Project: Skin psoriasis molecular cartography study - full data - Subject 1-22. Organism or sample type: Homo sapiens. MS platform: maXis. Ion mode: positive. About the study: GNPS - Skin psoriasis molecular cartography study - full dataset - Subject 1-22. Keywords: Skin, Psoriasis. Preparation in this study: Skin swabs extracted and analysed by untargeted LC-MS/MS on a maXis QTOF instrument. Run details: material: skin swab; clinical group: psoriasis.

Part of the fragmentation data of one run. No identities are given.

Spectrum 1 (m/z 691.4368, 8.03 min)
strong (>30%): 691.4402
medium (5-30%): 209.0792
weak (<5%): 97.0996 139.0744 155.1092 167.0920 167.1442 175.1302 176.0916 189.0903 191.1245 211.0965 228.1449 233.1725 272.2475 278.1843 341.1971 369.3211 397.2191 408.3009 421.1689 435.1917 440.4037 441.3625 454.2298 474.3638 483.3808 491.3052 503.3387 504.3239 505.3573 506.3466 587.0053 634.0303 673.4766 689.4470

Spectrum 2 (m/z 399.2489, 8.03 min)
strong (>30%): 399.2464
medium (5-30%): 189.0116 261.1150 303.2250 329.1702
weak (<5%): 159.1087 226.1480 260.1004 271.2398 311.2985 397.3391

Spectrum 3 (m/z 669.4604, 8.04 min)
strong (>30%): 227.1253 397.2317 413.2176 483.3690
medium (5-30%): 105.0956 147.1194 151.0736 182.9888 187.0899 189.1084 203.1293 226.1447 233.1642 239.2448 295.1546 317.2118 333.0769 341.0868 355.2157 357.0927 405.3717 415.2321 441.3631 465.3539 481.3537 482.3541 484.3687 502.3136 631.4935 643.5930 644.6163 651.4523 652.4482 653.4677 666.4518 669.4550

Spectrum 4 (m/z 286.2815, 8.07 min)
strong (>30%): 127.1440 153.1616 171.1348 219.2094 230.2309 284.1285 286.2779

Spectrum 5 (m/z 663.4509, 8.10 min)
strong (>30%): 663.4474
medium (5-30%): 95.0808 102.0659 135.1095 163.1515 166.1119 202.0915 203.1811 204.1507 209.0838 235.2116 285.0946 287.9901 293.1363 315.1574 320.2131 351.1750 359.1901 364.2241 367.2926 378.2487 411.3884 421.3709 457.3975 503.3230 518.3425 521.3532 576.8868 630.4714 643.5802 660.4048 660.4695 661.3730 661.4504 661.4726
weak (<5%): 661.5263

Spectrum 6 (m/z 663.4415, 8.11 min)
strong (>30%): 663.4441
medium (5-30%): 209.0783 233.1849 255.1578 407.2288 409.2196 439.3949 643.5769 661.4863
weak (<5%): 113.0921 116.0710 121.0117 158.1168 168.0408 173.0970 175.1369 193.1193 225.1087 229.1897 231.1631 233.1424 241.1013 249.1560 253.0610 260.2460 271.1052 284.1696 289.1776 313.2733 336.1830 339.3201 351.2662 408.2599 505.3587 564.3787 628.4732

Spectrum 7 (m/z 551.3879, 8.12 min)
strong (>30%): 551.3948
medium (5-30%): 117.0868 177.1100 209.1285 231.2007 549.3728
weak (<5%): 168.0438 173.1505 175.1110 175.1318 176.1186 181.0814 184.1380 197.1269 211.1271 227.0239 237.1637 247.1162 249.1998 249.2173 263.0084 274.7625 297.0823 313.2213 317.2101 326.0292 342.3365 443.2955 456.3561 458.3253 485.3354 493.3366 493.4016 531.4870

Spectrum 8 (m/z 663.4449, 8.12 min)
strong (>30%): 663.4463
medium (5-30%): 117.0909 124.0855 125.0616 130.0654 171.0998 189.1169 201.1687 209.0792 210.1010 211.0902 227.1243 233.1662 245.1226 251.1245 287.1400 297.2603 313.2891 325.2974 341.1751 342.3075 391.2101 407.1987 409.2578 425.3336 439.3966 477.3598 478.3571 505.3437 541.4183 619.4146 625.4588 638.4111 643.4915 645.5253 661.4442

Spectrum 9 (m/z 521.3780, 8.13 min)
strong (>30%): 521.3810
medium (5-30%): 82.9422 95.0885 124.0867 171.1125 177.1146 209.1180 253.1458 263.1678 265.1407 313.2675 345.2335 347.1328 447.3080 516.4948 519.3660
weak (<5%): 282.2714 447.3975 514.2749

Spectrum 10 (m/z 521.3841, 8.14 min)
strong (>30%): 521.3806
medium (5-30%): 95.0798 155.0716 165.1305 223.0456 263.1208 313.2659 314.2718 327.1884 339.1167 360.2677 385.1257 458.3848 519.3572 519.3989
weak (<5%): 209.1192 219.1427 310.8822 313.3104 482.9503 519.3158

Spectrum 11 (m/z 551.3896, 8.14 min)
strong (>30%): 549.3750 551.3976
medium (5-30%): 115.0747 115.1072 133.0868 173.1346 173.1659 175.1341 185.1387 213.1188 223.0849 225.0235 231.1819 239.0923 249.0057 289.2319 307.2484 308.1687 309.2406 333.1848 371.1130 431.2916 447.2755 473.4063 485.3170 505.3563 515.4033 535.3848 537.1567 541.3810 543.8857 549.4570
weak (<5%): 547.6275

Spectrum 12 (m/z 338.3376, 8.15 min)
strong (>30%): 256.2602 338.3382
medium (5-30%): 95.0907 97.0655 192.1137 197.0668 257.2609
weak (<5%): 124.1054 321.2967

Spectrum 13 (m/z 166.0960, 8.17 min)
strong (>30%): 166.0966
medium (5-30%): 124.0867
weak (<5%): 107.0838 120.0869 125.0867 148.0792

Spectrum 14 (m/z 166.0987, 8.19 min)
strong (>30%): 166.0971
medium (5-30%): 124.0870 125.0929
weak (<5%): 123.0130

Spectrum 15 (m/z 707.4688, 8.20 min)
strong (>30%): 707.4650
medium (5-30%): 99.0798 102.0658 115.0769 117.0879 161.1177 166.0856 172.0604 176.1428 187.1101 188.0798 200.0873 202.0776 211.0997 213.1550 228.1806 230.1316 233.1666 349.1818 355.2085 365.2572 387.2359 393.2351 395.2276 415.2457 416.9183 435.3603 439.2279 519.3647 563.3669 577.2604 603.4609 618.4016 688.4684 705.4389 705.4930

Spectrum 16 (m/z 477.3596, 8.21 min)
strong (>30%): 477.3602
medium (5-30%): 153.1272 154.0876 192.1103 208.8679 230.0822 239.0723 277.1904 339.1278 343.3063 417.3502 425.3842 435.3344 475.2971

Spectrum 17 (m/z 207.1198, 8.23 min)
strong (>30%): 165.1136 166.1194
medium (5-30%): 148.0841 166.0953 167.1052 187.0446

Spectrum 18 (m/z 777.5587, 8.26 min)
strong (>30%): 117.0908 233.1703 777.5647
medium (5-30%): 76.0762 101.0930 115.0750 124.0875 159.1205 173.1161 175.1289 177.1135 183.0764 234.1681 270.1310 302.0559 331.2169 355.0713 371.2361 375.0983 384.9343 387.2391 389.3464 395.2335 395.3705 451.2128 465.3540 482.3741 631.4307 656.4758 661.4476 668.4168 704.4988 774.5375 774.5950 774.6495 775.5562

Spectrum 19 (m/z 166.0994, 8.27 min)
strong (>30%): 166.0956
medium (5-30%): 125.0682 125.0860
weak (<5%): 107.0624 108.0404 124.0907 149.0704

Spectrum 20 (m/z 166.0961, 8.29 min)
strong (>30%): 166.0960
medium (5-30%): 124.0883 126.0921 148.0827
weak (<5%): 149.0695

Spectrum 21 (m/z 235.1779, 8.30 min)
strong (>30%): 235.1799
medium (5-30%): 86.0937

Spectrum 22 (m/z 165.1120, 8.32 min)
strong (>30%): 124.0855 165.1117
medium (5-30%): 125.0703 148.0936

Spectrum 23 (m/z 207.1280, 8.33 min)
strong (>30%): 165.1140
medium (5-30%): 84.0469 125.0746 166.1001 191.0912

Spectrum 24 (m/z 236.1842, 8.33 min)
strong (>30%): 86.0925 236.1809

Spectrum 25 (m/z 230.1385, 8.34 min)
strong (>30%): 230.1375
medium (5-30%): 142.9576 148.0907 189.1150 215.0445

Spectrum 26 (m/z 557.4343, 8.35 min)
strong (>30%): 557.4349
medium (5-30%): 99.0462 140.1096 152.0075 175.1303 184.8845 187.0268 211.0860 233.1754 339.0363 402.1221 414.2665 505.4352 525.4085 555.4702
weak (<5%): 227.0162 244.8465 345.3891 372.1143 411.2385 413.2697 428.1862 440.1933 519.1271 519.3898 541.1891 543.3500 555.2567

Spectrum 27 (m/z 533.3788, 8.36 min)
strong (>30%): 533.3818
medium (5-30%): 262.1872 280.2699 351.1832 365.2509 493.3535 531.3216 531.3588
weak (<5%): 169.0313 244.1422 251.0464 251.1262 275.1281 366.1194 399.1924 408.3600 473.3046

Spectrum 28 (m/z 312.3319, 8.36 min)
strong (>30%): 251.0838 253.2913 294.2226

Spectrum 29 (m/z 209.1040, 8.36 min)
strong (>30%): 150.0643 167.0811 168.0767
medium (5-30%): 109.0984

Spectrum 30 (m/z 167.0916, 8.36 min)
strong (>30%): 108.0542 124.0889 125.0947 151.0115
medium (5-30%): 120.0807 126.0660

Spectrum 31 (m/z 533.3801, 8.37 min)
strong (>30%): 533.3812
medium (5-30%): 191.1783 192.0639 235.1370 268.9789 283.1692 344.0710 400.8242 462.3542 515.3595
weak (<5%): 138.0250 213.0541 279.1794 291.2276 303.2696 388.1488

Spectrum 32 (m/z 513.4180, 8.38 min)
strong (>30%): 513.4128
medium (5-30%): 151.0775 179.0997 181.0898 227.1230 273.2150 345.1551 370.9776 493.3760 493.4033 511.2610 511.4085
weak (<5%): 129.0540 209.1162 243.1612 251.1253 283.1575 295.0226 308.8235 326.8192 344.8989 352.2741 361.2621 445.3406 447.3750 492.3178 496.1549 510.7677

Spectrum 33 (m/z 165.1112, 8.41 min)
strong (>30%): 124.0882 165.1103
medium (5-30%): 148.0951
weak (<5%): 123.0529

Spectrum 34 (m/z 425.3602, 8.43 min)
strong (>30%): 425.3573
medium (5-30%): 101.0735 115.0676 184.0735 259.2341 307.2400 324.3254 325.3256 333.3121 407.3721
weak (<5%): 310.8271

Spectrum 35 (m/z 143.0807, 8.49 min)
strong (>30%): 85.0444 101.0698 143.0835

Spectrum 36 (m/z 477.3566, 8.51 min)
strong (>30%): 477.3623
medium (5-30%): 95.0846 153.0581 199.1308 203.1816 229.0111 255.1106 285.8153 342.1056 363.1633 399.1764 419.2457 457.3706
weak (<5%): 475.1852 475.3223 475.3896

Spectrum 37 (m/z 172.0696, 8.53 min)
strong (>30%): 130.0595 172.0726
medium (5-30%): 87.0576

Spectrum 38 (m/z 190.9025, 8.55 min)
strong (>30%): 104.0455 130.0272 131.0296 173.0263

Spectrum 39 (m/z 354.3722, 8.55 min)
strong (>30%): 354.3713
medium (5-30%): 167.0735 282.2932 285.2933 295.3047 309.1724 319.2484 331.3004 352.3288 352.3575
weak (<5%): 140.1706 272.1547

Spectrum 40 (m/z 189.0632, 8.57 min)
strong (>30%): 103.0467 104.0435 128.0650 146.0518 165.9370 173.0236
medium (5-30%): 147.0519
